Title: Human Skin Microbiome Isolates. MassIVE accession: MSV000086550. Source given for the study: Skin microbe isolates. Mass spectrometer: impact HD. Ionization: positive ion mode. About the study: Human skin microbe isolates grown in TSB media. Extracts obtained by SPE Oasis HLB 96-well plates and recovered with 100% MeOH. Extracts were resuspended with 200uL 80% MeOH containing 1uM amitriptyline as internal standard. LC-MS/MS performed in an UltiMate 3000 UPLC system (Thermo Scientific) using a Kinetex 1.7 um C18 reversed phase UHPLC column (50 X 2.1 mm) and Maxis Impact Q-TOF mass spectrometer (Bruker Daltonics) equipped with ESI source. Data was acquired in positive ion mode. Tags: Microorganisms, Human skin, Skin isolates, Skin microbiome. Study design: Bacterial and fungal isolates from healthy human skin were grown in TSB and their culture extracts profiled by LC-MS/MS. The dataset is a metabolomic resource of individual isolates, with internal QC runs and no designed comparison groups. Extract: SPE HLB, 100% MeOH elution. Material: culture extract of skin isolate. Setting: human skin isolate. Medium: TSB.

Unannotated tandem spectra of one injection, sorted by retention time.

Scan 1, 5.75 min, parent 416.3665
311.2826:100 132.0732:80 312.2844:32 416.3654:17 133.0766:9 114.0600:9 150.0867:8 70.0261:4 88.0389:4 119.0553:4 313.2896:3 398.3550:2 97.0679:2 109.0709:2 81.0343:2 95.0509:2

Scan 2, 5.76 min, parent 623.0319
540.0035:100 623.0315:87 477.9850:37 558.0142:32 393.9629:23 475.9887:20 455.9814:17 413.9696:14 415.9650:13 331.9427:12 541.0078:10 351.9501:8 289.9297:8 353.9433:6 457.9789:5 290.9131:5 269.9233:4 478.9835:4 395.9561:4

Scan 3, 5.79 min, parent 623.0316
540.0038:100 623.0319:90 477.9853:36 558.0145:32 393.9620:23 475.9871:23 455.9821:21 413.9691:15 415.9648:13 331.9423:12 541.0070:11 351.9497:8 289.9280:7 457.9769:6 395.9577:5 269.9213:4 125.9617:4 290.9131:4 333.9378:4 291.9255:4 373.9545:4 287.9348:4

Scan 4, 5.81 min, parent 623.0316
540.0029:100 623.0316:82 477.9852:40 558.0153:32 475.9895:23 393.9630:23 455.9830:22 413.9704:16 415.9657:15 331.9416:12 351.9508:10 541.0061:10 289.9293:8 457.9789:7 395.9588:6 291.9261:5 373.9543:5 269.9213:5 290.9151:5 353.9443:5 333.9373:4 287.9334:4

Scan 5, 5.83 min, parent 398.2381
398.2376:100 311.2831:98 120.0504:48 312.2888:25 283.2494:15 340.3448:12 69.0314:12

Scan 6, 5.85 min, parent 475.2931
251.0297:100 307.0959:89 363.1624:73 308.1002:28 364.1665:16 252.0347:16 229.1384:7 419.2263:7 325.1071:5 231.1327:4 269.0452:3 309.1024:3 105.0367:3

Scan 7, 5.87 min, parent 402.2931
120.0506:100 166.0610:34 311.2819:25 121.0544:13 312.2894:7 167.0645:4 149.0325:3 103.0219:3 399.3005:3 111.0863:2 148.9928:2 283.2502:2 131.0214:2 400.3777:2 109.0727:2

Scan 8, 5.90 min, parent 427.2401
311.2815:100 312.2862:23 427.2400:10 315.1025:5 215.1207:5 188.9944:5 167.0815:3 325.2980:2 140.0389:2 327.2778:2 146.0905:2 341.2966:2 216.1215:2

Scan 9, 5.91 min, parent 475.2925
251.0294:100 307.0973:99 363.1620:76 364.1652:28 308.1019:24 252.0353:22 229.1387:9 365.1716:6 311.2776:6 269.0421:5 325.1061:4

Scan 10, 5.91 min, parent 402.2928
120.0504:100 166.0621:25 311.2814:23 121.0530:8 283.2501:6 312.2852:5 167.0605:3 131.0193:3 109.0685:3 135.0874:3 123.0870:3 284.2587:3 81.0334:2 400.3165:2 103.0205:2

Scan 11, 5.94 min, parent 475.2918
251.0298:100 307.0965:86 363.1626:82 308.1016:27 364.1674:24 252.0334:14 419.2234:13 229.1339:9 217.1128:6 433.2254:6 447.1534:6 473.2740:5 185.0481:5 187.0652:5

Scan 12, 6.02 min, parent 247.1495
124.0568:100 120.0492:32 154.0463:30 148.0595:19 125.0609:11 98.0269:10 172.0902:6 153.0381:5 103.0216:5

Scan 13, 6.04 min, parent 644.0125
283.2489:100 311.2855:31 255.2150:23 284.2515:22 641.3976:14 641.5954:12 644.0118:11 312.2839:10 640.5863:10 640.3876:6

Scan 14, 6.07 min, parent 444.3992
311.2832:100 312.2845:32 325.2968:13 444.3991:8 95.0519:3 171.1167:2 299.2381:2

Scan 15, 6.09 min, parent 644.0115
283.2489:100 641.4025:23 255.2158:23 311.2798:18 640.5886:17 284.2509:16 641.5932:15 640.3912:11 642.3984:10 644.0191:9 256.2169:9

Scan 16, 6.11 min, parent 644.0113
283.2495:100 284.2522:20 311.2827:19 641.4066:19 255.2154:18 256.2173:12 640.5813:12 642.4291:10 641.5912:9 312.2857:7 341.2950:5 640.3965:5 70.0247:4

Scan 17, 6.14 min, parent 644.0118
283.2497:100 641.4061:60 642.4175:36 284.2497:30 311.2849:26 255.2145:21 641.3431:11 640.5877:9 640.4090:8 641.5767:8 312.2916:6 339.3278:5 256.2233:5

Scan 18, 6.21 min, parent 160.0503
130.0359:100 160.0503:40 143.0449:31 132.0523:27 115.0234:16 117.0267:16 142.0378:11 131.0421:11 158.0311:7

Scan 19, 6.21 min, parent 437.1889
437.1862:100 211.1244:8 183.1243:8 123.0120:5

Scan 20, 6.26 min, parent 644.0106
641.4106:100 283.2489:68 642.4099:49 255.2152:30 284.2510:24 311.2823:20 640.5859:14 641.5872:10 312.2860:8 641.3317:4 285.2538:4 642.3315:3

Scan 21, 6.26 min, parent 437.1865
437.1859:100 435.2376:6 435.1942:6 326.1914:6 229.1395:5 211.1256:5 301.1069:5 385.2255:5 107.9364:4

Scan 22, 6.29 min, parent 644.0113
283.2492:100 641.4102:90 642.4104:52 311.2803:44 255.2165:36 284.2513:26 640.5844:16 641.5904:8 312.2857:8 256.2243:4 187.0871:4

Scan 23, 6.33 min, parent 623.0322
540.0045:100 623.0321:87 477.9847:43 558.0155:34 475.9898:25 393.9638:25 455.9827:19 415.9657:18 413.9698:15 331.9432:11 541.0070:9 351.9504:9 289.9291:8 457.9787:7 269.9223:5 287.9343:5 333.9381:5 373.9543:5 291.9255:4 395.9597:4 478.9828:4 353.9451:4

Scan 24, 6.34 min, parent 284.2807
284.2804:100 102.0583:14 88.0422:7 95.0502:6 93.0357:5

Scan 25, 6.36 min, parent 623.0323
540.0036:100 623.0314:83 477.9850:38 558.0150:32 393.9621:23 475.9886:22 455.9823:19 415.9654:15 331.9420:14 413.9706:14 351.9511:10 541.0072:10 289.9286:9 457.9774:6 287.9328:5 269.9219:4 352.9335:4 291.9235:4 395.9600:4 478.9828:4 373.9551:4 125.9616:4

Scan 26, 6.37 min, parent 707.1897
707.1885:100 381.2866:3 194.9819:3 562.4991:2 563.4993:2 437.1893:2 123.0889:1 537.4852:1

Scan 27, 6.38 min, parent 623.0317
540.0037:100 623.0319:84 477.9846:41 558.0146:37 393.9637:25 455.9815:23 475.9888:23 413.9694:17 415.9660:15 331.9423:12 541.0076:9 351.9499:9 289.9285:7 457.9803:5 290.9142:5 395.9590:5 353.9452:5 125.9613:4 329.9475:4 373.9528:4 478.9859:4 269.9231:4

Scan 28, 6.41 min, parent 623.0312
540.0038:100 623.0306:91 477.9851:41 558.0145:37 475.9891:26 393.9619:26 455.9820:22 413.9699:15 331.9426:14 415.9658:13 289.9296:10 351.9504:10 541.0055:10 457.9753:7 353.9458:6 269.9219:6 290.9144:5 287.9337:5 291.9253:5 478.9838:5 329.9469:5 125.9614:5

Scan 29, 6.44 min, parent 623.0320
540.0037:100 623.0316:91 477.9850:42 558.0147:36 475.9885:26 393.9631:23 455.9810:19 413.9697:17 415.9664:16 331.9427:12 351.9500:11 541.0080:10 289.9284:7 457.9793:6 291.9261:5 395.9585:5 290.9134:5 269.9226:5 329.9472:5 287.9348:5 311.9353:5 353.9467:4

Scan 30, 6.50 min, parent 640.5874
283.2485:100 255.2163:31 311.2831:31 284.2519:17 640.5883:17 312.2855:7 256.2179:5 285.2544:5 226.9311:3

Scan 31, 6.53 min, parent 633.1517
633.1499:100 357.0604:9 355.0556:7 299.0501:6 300.0492:5 361.0169:5 356.0591:5 371.0910:4 358.0651:4 286.9893:4 360.0151:3 223.0478:3 352.1491:3 194.9779:3

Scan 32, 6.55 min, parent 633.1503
633.1496:100 357.0592:12 223.0455:6 299.0509:6 356.0613:6 301.0467:4 300.0492:4 286.9944:3 355.0609:3 284.9966:3 225.0245:3 266.9867:2 233.1106:2 167.0294:2 224.0477:2 286.0017:2 373.0833:2 73.0066:2 211.1285:2 226.0241:2 91.0236:2 149.0154:2

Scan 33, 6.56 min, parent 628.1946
355.0592:100 223.0459:46 299.0479:46 284.9966:40 356.0605:39 225.0245:24 371.0905:22 359.0187:19 357.0570:18 300.0506:16 266.9846:13 341.0087:12 285.9980:11 224.0469:11 286.9958:10 360.0191:10 281.0399:10 429.0802:10 625.0357:8 167.0311:8 149.0179:8 283.2499:8

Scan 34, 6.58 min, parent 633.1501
633.1499:100 357.0580:10 355.0611:6 356.0628:5 225.0235:5 299.0493:4 286.9918:4 300.0510:4 361.0166:4 223.0446:3 225.0415:3 301.0473:3 358.0574:3 284.9964:3 373.0928:2 73.0077:2 227.0210:2 285.9967:2 283.0339:2 224.0464:2 226.0227:1 343.0033:1

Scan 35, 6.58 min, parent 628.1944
355.0599:100 299.0472:54 223.0449:50 284.9948:42 356.0619:39 359.0182:34 225.0242:28 357.0574:17 371.0901:17 281.0388:15 625.0364:12 300.0493:12 73.0096:11 266.9834:11 372.0900:10 224.0444:9 301.0497:9 285.9964:8 226.0284:8 360.0182:8 149.0199:7 167.0320:7

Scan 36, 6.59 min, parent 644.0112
283.2492:100 311.2824:34 255.2147:32 284.2523:30 640.5912:19 641.5892:15 312.2876:7 642.4344:5 437.1841:3

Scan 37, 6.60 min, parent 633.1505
633.1498:100 357.0574:10 356.0628:9 355.0606:9 284.9965:7 223.0447:7 299.0497:5 286.9948:5 301.0460:5 300.0511:5 358.0583:4 361.0175:4 225.0377:4 360.0209:3 227.0218:3 285.9942:3 266.9849:3 359.0223:2 373.0914:2 73.0073:2 149.0193:2 268.9794:2

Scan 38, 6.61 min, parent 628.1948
355.0602:100 299.0486:53 223.0445:46 284.9959:45 225.0240:30 356.0595:28 357.0551:19 281.0374:18 359.0175:17 266.9842:14 300.0477:14 285.9948:13 371.0930:12 224.0459:12 625.0353:9 226.0245:9 167.0314:8 429.0819:8 73.0084:8 149.0184:8 341.0076:8 360.0227:8

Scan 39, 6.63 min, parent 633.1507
633.1516:100 299.0504:13 301.0462:11 356.0584:11 223.0476:8 357.0595:8 284.9937:7 355.0580:7 371.0903:6 631.4606:6 286.9955:5 244.1110:5 341.1736:5 73.0093:4 229.1383:4 309.2656:4 314.1568:4 359.0147:4 225.0216:4 267.0939:4 183.1268:4

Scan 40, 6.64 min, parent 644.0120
283.2502:100 284.2528:30 255.2157:27 311.2818:19 640.5847:18 312.2849:9 642.4328:8 641.5920:8 285.2568:5 523.4818:3

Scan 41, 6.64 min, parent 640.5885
283.2489:100 255.2155:36 311.2822:29 640.5871:24 284.2528:19 312.2887:7 256.2171:6 285.2522:5 637.1451:3 309.2646:3 638.6094:3 244.1112:3 229.1373:2

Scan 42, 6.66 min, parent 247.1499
124.0570:100 148.0600:21 120.0502:20 154.0466:15 98.0261:10 107.0278:9 165.0885:7 83.0238:6 103.0210:5 70.0266:4 125.0583:4 189.0942:4 153.0386:3

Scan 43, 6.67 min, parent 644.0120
283.2487:100 255.2163:40 311.2834:37 284.2522:36 641.5919:16 640.5922:13 312.2847:9 256.2164:9 642.4173:6 285.2550:4 641.4128:4 437.1851:3 209.0616:3

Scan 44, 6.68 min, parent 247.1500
124.0568:100 148.0590:28 120.0505:18 154.0482:8 165.0904:7 98.0260:6 125.0595:6 70.0252:4 107.0300:3 149.0640:3 83.0248:2 189.0938:2 125.0436:2

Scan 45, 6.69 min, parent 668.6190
283.2488:100 311.2814:94 668.6176:32 284.2516:27 312.2846:20 473.2700:11 309.2652:10 524.4748:9 495.4342:6 229.1343:5 313.2894:5 666.5984:3 525.4811:3 212.0829:3 474.2772:2 95.0516:2 666.3598:2 496.4256:2

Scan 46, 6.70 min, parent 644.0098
283.2487:100 255.2168:33 311.2818:25 284.2531:22 640.5836:18 642.4244:11 641.5882:11 312.2820:8 256.2197:7 644.0141:3 285.2568:3

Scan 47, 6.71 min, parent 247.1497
124.0573:100 148.0594:20 154.0492:10 120.0515:10 98.0259:6 165.0892:6 217.1139:4 83.0229:4 107.0284:4 125.0622:3 70.0262:3 125.0406:3 103.0213:3 189.0904:2

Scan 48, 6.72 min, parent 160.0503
130.0361:100 160.0506:39 143.0466:38 132.0513:33 115.0226:31 117.0264:15 131.0442:11 142.0388:9 120.0256:6 91.0195:5

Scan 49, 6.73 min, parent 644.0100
283.2489:100 255.2143:34 284.2531:27 311.2818:22 640.5822:13 641.5856:11 256.2222:10 641.4407:3 642.4162:3 312.2844:3 644.0155:3

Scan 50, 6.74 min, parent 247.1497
124.0568:100 148.0591:30 154.0468:21 120.0500:17 165.0888:14 153.0394:6 107.0284:5 98.0253:5 125.0619:5 83.0231:3 189.0906:3 103.0229:3 245.1082:3

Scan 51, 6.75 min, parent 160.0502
130.0360:100 143.0452:45 160.0494:28 115.0224:22 132.0511:21 117.0259:16 131.0398:14 118.0335:7 142.0374:6 120.0265:5 144.0495:4 158.0317:4 133.0245:4

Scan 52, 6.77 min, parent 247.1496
124.0575:100 148.0607:30 154.0467:18 120.0502:16 98.0254:8 125.0611:7 165.0892:7 70.0259:3 149.0620:3 107.0306:3 83.0238:3

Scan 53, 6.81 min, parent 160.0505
130.0359:100 160.0496:37 132.0511:33 143.0449:26 117.0259:20 131.0413:13 115.0227:10 142.0369:8 129.0268:4 118.0328:4

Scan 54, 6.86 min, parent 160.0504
130.0360:100 160.0498:44 143.0466:29 132.0509:25 115.0220:19 117.0261:18 131.0418:8 158.0330:5 103.0230:4 77.0017:4

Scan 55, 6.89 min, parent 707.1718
707.1704:100 357.0584:16 355.0605:12 356.0591:8 223.0450:8 299.0491:6 361.0162:6 359.0173:5 284.9959:4 301.0437:4 225.0266:4 431.0814:4 360.0200:3 300.0497:3 537.4841:3 286.9966:3 373.0880:3 432.0799:3 149.0166:3 194.9784:3 549.4850:2 371.0885:2

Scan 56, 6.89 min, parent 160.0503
130.0362:100 160.0502:36 143.0450:19 115.0241:19 131.0413:12 132.0503:12 117.0275:11 142.0401:4 158.0347:4 129.0294:4

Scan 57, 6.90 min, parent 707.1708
707.1699:100 357.0575:14 355.0603:9 299.0493:8 356.0613:7 361.0154:7 223.0440:6 284.9947:5 301.0456:5 300.0494:5 225.0383:4 358.0562:3 359.0193:3 225.0261:3 373.0866:3 431.0831:3 360.0172:3 224.0452:3 285.9991:3 281.0359:3 343.0035:2 73.0098:2

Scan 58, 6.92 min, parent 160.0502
130.0365:100 160.0506:38 132.0509:24 143.0449:18 115.0229:17 117.0258:17 142.0370:8 131.0430:7 103.0210:4 158.0337:4 129.0282:3 91.0200:3

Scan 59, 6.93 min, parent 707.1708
707.1699:100 357.0580:17 355.0590:13 356.0634:9 299.0487:8 361.0166:8 223.0458:7 359.0184:6 360.0205:5 373.0915:5 286.9916:5 301.0443:5 300.0480:4 431.0779:4 225.0248:3 284.9941:3 225.0405:3 341.0071:3 430.0815:3 362.0145:3 358.0627:3 163.9812:3

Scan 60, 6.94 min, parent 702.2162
355.0613:100 299.0475:42 359.0194:37 356.0609:36 223.0440:31 284.9956:30 429.0832:26 371.0904:25 357.0586:21 281.0365:14 225.0239:14 360.0214:13 266.9827:12 224.0445:12 341.0056:12 149.0176:12 372.0921:11 430.0836:11 300.0478:10 361.0183:9 167.0315:8 194.9803:8

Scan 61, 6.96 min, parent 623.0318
540.0041:100 623.0320:85 477.9855:42 558.0154:33 475.9892:27 393.9630:24 455.9825:22 413.9707:16 415.9654:16 331.9431:15 351.9501:10 541.0074:9 457.9793:7 289.9297:7 269.9218:5 290.9143:5 311.9364:5 373.9544:5 333.9388:5 125.9617:4 395.9580:4 287.9355:4

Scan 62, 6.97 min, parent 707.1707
707.1708:100 357.0579:20 194.9804:16 301.0482:13 663.4591:12 120.9369:10 551.3304:10 537.4827:9 359.0180:8 356.0571:8 361.0184:8 355.0612:8 495.2551:7 571.4656:7 607.3993:7 299.0508:7 311.2825:6 549.4827:6 284.9949:6 284.7972:5 538.4800:5 163.9862:5

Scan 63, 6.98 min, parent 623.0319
540.0034:100 623.0317:95 477.9854:39 558.0140:32 393.9627:25 475.9886:24 455.9830:20 415.9651:16 413.9702:15 331.9429:11 541.0053:10 289.9297:9 351.9500:8 457.9808:6 353.9468:5 290.9148:5 373.9543:5 287.9346:4 269.9213:4 333.9372:4 125.9617:4 478.9812:4
